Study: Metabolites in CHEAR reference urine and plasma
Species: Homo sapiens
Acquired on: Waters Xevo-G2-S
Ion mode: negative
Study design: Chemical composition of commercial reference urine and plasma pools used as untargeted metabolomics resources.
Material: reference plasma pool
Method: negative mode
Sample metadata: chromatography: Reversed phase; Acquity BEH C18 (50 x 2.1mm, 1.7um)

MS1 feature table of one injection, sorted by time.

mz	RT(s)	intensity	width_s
411.001	102	1.0e4	6
371.015	102	1.0e4	7
691.041	102	9.9e3	11
527.022	102	9.0e3	6
616.999	102	9.0e3	8
394.982	102	8.8e3	12
647.032	102	8.2e3	13
793.056	102	8.2e3	12
683.007	102	8.0e3	13
661.037	102	7.8e3	8
715.005	102	7.8e3	7
442.982	102	7.7e3	7
712.999	102	7.5e3	10
322.981	102	7.5e3	7
843.039	102	7.4e3	5
701.041	102	7.1e3	11
789.054	102	6.2e3	9
673.037	102	5.9e3	8
653.034	102	5.2e3	13
212.997	103	1.3e4	7
557.005	103	1.3e4	13
669.009	103	1.2e4	10
403.011	103	1.1e4	8
407.006	103	1.1e4	11
713.021	103	1.1e4	11
438.983	103	1.1e4	14
370.983	103	1.0e4	13
323.018	103	1.0e4	7
210.987	103	9.8e3	6
176.998	103	9.6e3	26
289.013	103	9.5e3	10
204.990	103	9.4e3	47
524.992	103	9.3e3	7
599.031	103	9.2e3	5
315.012	103	9.2e3	12
707.033	103	8.8e3	10
821.019	103	8.5e3	5
897.024	103	8.3e3	11
643.033	103	8.1e3	16
496.990	103	7.8e3	6
751.017	103	7.7e3	17
495.020	103	7.6e3	9
245.005	103	7.6e3	21
321.020	103	7.4e3	5
513.022	103	7.4e3	12
477.019	103	7.4e3	11
845.042	103	6.9e3	9
559.018	104	1.5e4	18
376.983	104	1.5e4	12
460.995	104	1.4e4	10
519.009	104	1.4e4	12
220.984	104	1.4e4	22
504.999	104	1.4e4	10
206.988	104	1.4e4	33
583.016	104	1.4e4	10
545.011	104	1.3e4	9
759.022	104	1.3e4	9
333.005	104	1.2e4	6
586.996	104	1.1e4	8
535.006	104	1.1e4	12
462.987	104	9.8e3	10
232.983	104	9.8e3	21
637.029	104	9.6e3	11
553.017	104	9.1e3	8
761.029	104	8.8e3	9
879.019	104	8.6e3	7
919.039	104	8.5e3	11
853.024	104	8.1e3	5
721.051	104	8.1e3	7
419.018	104	8.0e3	11
395.018	104	7.7e3	19
687.002	104	7.2e3	9
787.050	104	7.0e3	8
579.011	105	1.4e4	20
613.014	105	1.4e4	8
436.996	105	1.4e4	19
665.022	105	1.4e4	12
330.986	105	1.4e4	14
294.980	105	1.3e4	15
779.035	105	1.3e4	20
446.996	105	1.2e4	11
550.998	105	1.2e4	13
525.009	105	1.2e4	11
675.018	105	1.2e4	12
214.994	105	1.2e4	30
475.017	105	1.2e4	17
273.003	105	1.1e4	11
202.009	105	1.1e4	7
811.015	105	1.1e4	11
249.002	105	1.0e4	10
585.017	105	1.0e4	16
651.022	105	9.9e3	17
477.001	105	9.9e3	10
827.024	105	9.7e3	17
865.045	105	9.6e3	9
627.001	105	9.4e3	9
236.976	105	9.2e3	11
687.037	105	9.2e3	8
741.005	105	9.2e3	13
825.046	105	9.0e3	13
